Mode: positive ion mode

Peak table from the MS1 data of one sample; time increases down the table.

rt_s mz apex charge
1027 758.647 2.9e1 -
1027 570.424 2.3e1 -
1027 605.518 6.7e1 -
1027 649.584 6.1e1 -
1027 158.962 6.1e1 -
1027 695.449 5.6e1 -
1027 508.445 4.2e1 -
1027 570.547 3.9e1 -
1027 573.469 3.5e1 -
1027 746.673 3.2e1 -
1027 558.461 3.2e1 -
1027 506.434 3.0e1 -
1027 102.133 2.3e1 -
1027 186.145 2.2e1 -
1027 103.960 2.1e1 -
1027 485.323 1.9e1 -
1028 652.609 8.4e1 -
1028 700.597 4.6e1 -
1028 129.991 4.4e1 -
1028 535.456 3.9e1 -
1028 555.523 3.7e1 -
1028 671.562 3.5e1 -
1028 572.465 3.5e1 -
1028 508.899 1.9e1 -
1028 779.605 1.5e1 -
1028 536.478 6.9e1 -
1028 574.492 6.7e1 -
1028 702.625 5.6e1 -
1028 642.537 5.5e1 -
1028 661.591 5.1e1 -
1028 684.153 4.1e1 -
1028 498.465 3.4e1 -
1028 496.441 3.2e1 -
1028 622.383 3.2e1 -
1028 511.452 2.0e1 -
1028 733.656 1.8e1 -
1029 616.527 7.7e1 -
1029 577.498 5.9e1 -
1029 732.639 5.1e1 -
1029 512.479 4.4e1 -
